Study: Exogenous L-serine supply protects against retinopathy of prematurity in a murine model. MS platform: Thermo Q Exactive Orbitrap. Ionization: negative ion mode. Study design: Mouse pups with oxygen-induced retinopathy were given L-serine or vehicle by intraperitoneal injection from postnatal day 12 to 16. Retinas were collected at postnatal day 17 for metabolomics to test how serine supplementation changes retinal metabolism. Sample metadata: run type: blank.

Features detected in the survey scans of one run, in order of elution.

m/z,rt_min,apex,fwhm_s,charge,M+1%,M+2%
166.0801,1.55,9.1e3,11,-,-,-
92.0130,1.57,1.1e4,9,-,-,-
229.0912,1.57,1.0e4,39,-,-,-
139.0692,1.57,8.0e3,9,-,-,-
178.9823,1.59,1.6e4,56,-,-,-
265.1197,1.59,1.4e4,14,-,-,-
178.0972,1.59,1.3e4,7,-,-,-
281.1146,1.59,1.2e4,24,-,-,-
257.0782,1.59,8.7e3,14,-,-,-
299.1477,1.62,1.7e4,121,-,-,-
232.1192,1.62,1.3e4,14,-,-,-
100.9844,1.62,1.2e4,14,-,-,-
108.0270,1.62,1.2e4,17,-,-,-
206.1034,1.62,1.1e4,15,-,-,-
137.0262,1.64,1.3e4,20,-,-,-
69.8921,1.64,8.5e3,24,-,-,-
150.9964,1.66,1.6e4,66,-,-,-
283.1303,1.66,1.2e4,15,-,-,-
132.0277,1.66,1.0e4,43,-,-,-
184.0695,1.66,7.9e3,12,-,-,-
69.9181,1.68,1.6e4,91,-,-,-
180.0400,1.68,1.4e4,11,-,-,-
157.3159,1.68,1.2e4,27,-,-,-
309.1207,1.68,1.1e4,15,-,-,-
906.1263,1.68,1.1e4,13,-,-,-
187.2177,1.68,9.6e3,16,-,-,-
84.0443,1.70,2.9e4,95,-,-,-
221.8720,1.70,1.8e4,25,-,-,-
163.1114,1.70,1.6e4,36,-,-,-
574.9430,1.70,1.4e4,7,-,-,-
684.2283,1.70,1.3e4,8,-,-,-
205.8312,1.70,1.1e4,10,-,-,-
91.0125,1.70,9.0e3,24,-,-,-
205.0830,1.73,1.1e4,7,-,-,-
130.0271,1.73,1.0e4,16,-,-,-
134.8635,1.75,1.5e4,53,-,-,-
117.9272,1.75,1.3e4,34,-,-,-
242.0784,1.75,1.2e4,17,-,-,-
94.9964,1.77,2.1e4,14,-,-,-
196.9707,1.77,1.6e4,61,-,-,-
82.9529,1.77,1.5e4,30,-,-,-
108.0463,1.77,1.2e4,25,-,-,-
94.9628,1.79,2.2e4,12,-,-,-
143.0475,1.79,1.6e4,17,-,-,-
112.9842,1.79,1.3e4,14,-,-,-
100.6827,1.79,1.2e4,24,-,-,-
74.0235,1.81,1.6e4,98,-,-,-
204.0514,1.81,1.4e4,47,-,-,-
182.0557,1.81,1.2e4,38,-,-,-
327.1900,1.83,2.0e4,9,-,-,-
337.1835,1.83,1.4e4,15,-,-,-
238.1088,1.83,9.5e3,7,-,-,-
127.8959,1.86,1.4e4,24,-,-,-
251.9940,1.86,1.1e4,13,-,-,-
280.1306,1.86,9.0e3,8,-,-,-
323.1675,1.88,1.5e4,61,-,-,-
69.9178,1.88,1.2e4,34,-,-,-
219.0875,1.90,2.5e4,19,-,-,-
96.0316,1.90,2.4e4,58,-,-,-
129.0319,1.90,1.4e4,18,-,-,-
247.0938,1.90,1.3e4,33,-,-,-
260.1142,1.90,1.2e4,12,-,-,-
335.9012,1.90,9.6e3,13,-,-,-
91.0128,1.90,9.6e3,21,-,-,-
226.5343,1.90,9.1e3,25,-,-,-
78.3855,1.92,1.9e4,61,-,-,-
84.7140,1.92,1.8e4,51,-,-,-
192.0513,1.92,1.4e4,5,-,-,-
254.0783,1.94,1.2e4,13,-,-,-
194.0670,1.94,1.1e4,14,-,-,-
105.0319,1.97,1.8e4,41,-,-,-
188.0645,1.97,1.7e4,70,-,-,-
109.0599,1.97,1.7e4,36,-,-,-
132.0300,1.97,1.6e4,42,-,-,-
284.1254,1.97,1.5e4,11,-,-,-
109.0030,1.97,1.3e4,22,-,-,-
159.0492,1.97,1.3e4,25,-,-,-
132.0828,1.97,1.2e4,57,-,-,-
262.0835,1.97,1.1e4,12,-,-,-
78.3867,1.99,1.8e4,29,-,-,-
143.0812,1.99,1.4e4,12,-,-,-
574.9416,1.99,1.4e4,7,-,-,-
121.0030,1.99,1.3e4,11,-,-,-
147.0742,2.01,2.1e4,22,-,-,-
239.0675,2.01,1.7e4,73,-,-,-
245.0781,2.01,1.5e4,70,-,-,-
271.1303,2.01,1.4e4,9,-,-,-
276.0991,2.01,1.3e4,21,-,-,-
273.1097,2.01,1.3e4,9,-,-,-
205.0830,2.01,1.2e4,29,-,-,-
256.1193,2.01,1.1e4,13,-,-,-
172.0866,2.01,1.1e4,17,-,-,-
202.0801,2.01,9.3e3,17,-,-,-
263.1040,2.03,1.2e4,26,-,-,-
245.1145,2.06,1.7e4,56,-,-,-
258.9200,2.06,1.7e4,162,-,-,-
83.0377,2.06,1.5e4,7,-,-,-
85.0031,2.06,1.5e4,57,-,-,-
108.0463,2.06,1.4e4,25,-,-,-
186.0851,2.06,1.3e4,44,-,-,-
293.1259,2.06,1.2e4,13,-,-,-
291.1101,2.06,1.1e4,24,-,-,-
183.0102,2.08,1.7e4,100,-,-,-
214.8315,2.08,1.7e4,47,-,-,-
83.0432,2.08,1.6e4,29,-,-,-
244.1022,2.08,1.5e4,13,-,-,-
162.0533,2.08,1.3e4,20,-,-,-
253.1196,2.10,2.6e4,48,-,-,-
135.0379,2.10,2.5e4,65,-,-,-
83.0101,2.10,1.9e4,29,-,-,-
258.1097,2.10,1.2e4,11,-,-,-
252.0880,2.10,1.0e4,19,-,-,-
103.0388,2.12,1.2e4,8,-,-,-
215.0755,2.12,1.2e4,14,-,-,-
175.0804,2.12,1.0e4,11,-,-,-
203.0561,2.14,3.1e4,39,-,-,-
141.0655,2.14,2.9e4,59,-,-,-
137.0535,2.14,2.9e4,129,-,-,-
167.0560,2.14,2.8e4,112,-,-,-
217.0911,2.14,1.6e4,53,-,-,-
153.0291,2.14,1.6e4,33,-,-,-
353.9604,2.14,1.5e4,134,-,-,-
92.0129,2.14,1.4e4,15,-,-,-
171.0298,2.14,1.4e4,12,-,-,-
157.3154,2.14,1.3e4,51,-,-,-
162.0851,2.14,1.3e4,16,-,-,-
305.1260,2.14,1.1e4,11,-,-,-
100.9843,2.14,1.0e4,17,-,-,-
125.0455,2.14,1.0e4,15,-,-,-
185.0693,2.16,2.4e4,114,-,-,-
221.1031,2.16,1.9e4,38,-,-,-
110.0710,2.16,1.7e4,103,-,-,-
126.0659,2.16,1.7e4,85,-,-,-
235.0725,2.16,1.5e4,19,-,-,-
178.0972,2.16,1.5e4,61,-,-,-
120.0315,2.16,1.4e4,24,-,-,-
574.9209,2.16,1.3e4,9,-,-,-
91.0446,2.16,1.3e4,91,-,-,-
78.3547,2.16,1.0e4,48,-,-,-
134.0458,2.19,2.8e4,18,-,-,-
163.0691,2.19,2.0e4,112,-,-,-
217.1082,2.19,1.8e4,141,-,-,-
109.0187,2.19,1.4e4,115,-,-,-
109.0030,2.19,1.3e4,37,-,-,-
180.0400,2.19,1.2e4,28,-,-,-
129.0319,2.19,1.2e4,7,-,-,-
185.0648,2.19,1.2e4,14,-,-,-
91.0125,2.19,1.1e4,37,-,-,-
145.0383,2.19,1.0e4,8,-,-,-
209.0820,2.19,9.7e3,25,-,-,-
128.0339,2.19,8.1e3,11,-,-,-
221.8752,2.21,1.8e4,53,-,-,-
88.4897,2.21,1.7e4,30,-,-,-
109.0599,2.21,1.7e4,20,-,-,-
277.0006,2.21,1.4e4,43,-,-,-
115.5787,2.21,1.2e4,49,-,-,-
226.5342,2.21,9.6e3,24,-,-,-
906.1207,2.21,9.5e3,12,-,-,-
84.7135,2.23,2.2e4,44,-,-,-
209.0567,2.23,1.4e4,22,-,-,-
100.6819,2.23,1.3e4,61,-,-,-
260.1142,2.23,1.1e4,14,-,-,-
327.1899,2.30,1.1e4,21,-,-,-
144.0189,2.32,1.4e4,33,-,-,-
137.0261,2.32,1.3e4,20,-,-,-
684.2346,2.32,9.7e3,8,-,-,-
111.0379,2.34,1.9e4,137,-,-,-
279.2319,2.34,1.9e4,53,-,-,-
83.0101,2.34,1.6e4,22,-,-,-
276.0992,2.34,1.5e4,24,-,-,-
281.1145,2.34,1.4e4,46,-,-,-
258.0984,2.34,1.4e4,38,-,-,-
262.0835,2.34,1.2e4,9,-,-,-
187.2186,2.34,1.2e4,29,-,-,-
83.8190,2.34,1.1e4,8,-,-,-
181.0717,2.36,2.2e4,46,-,-,-
212.8334,2.36,1.6e4,60,-,-,-
139.0056,2.36,1.6e4,100,-,-,-
284.1254,2.36,1.3e4,28,-,-,-
273.1094,2.36,1.3e4,31,-,-,-
245.0780,2.36,1.3e4,16,-,-,-
153.0768,2.36,1.1e4,7,-,-,-
236.0929,2.36,1.0e4,10,-,-,-
121.0276,2.41,1.6e4,95,-,-,-
204.0514,2.41,1.4e4,45,-,-,-
132.0309,2.41,1.4e4,38,-,-,-
143.0474,2.41,1.4e4,24,-,-,-
263.1041,2.41,1.4e4,9,-,-,-
100.6819,2.41,1.3e4,17,-,-,-
69.9179,2.41,1.3e4,30,-,-,-
285.1095,2.41,1.2e4,12,-,-,-
256.1192,2.41,1.0e4,12,-,-,-
233.9230,2.43,1.4e4,39,-,-,-
121.0030,2.43,1.3e4,18,-,-,-
211.0805,2.43,1.3e4,12,-,-,-
252.0879,2.45,9.1e3,9,-,-,-
313.1742,2.47,1.6e4,22,-,-,-
117.9273,2.47,1.3e4,12,-,-,-
134.8634,2.49,1.4e4,32,-,-,-
134.9716,2.49,1.2e4,17,-,-,-
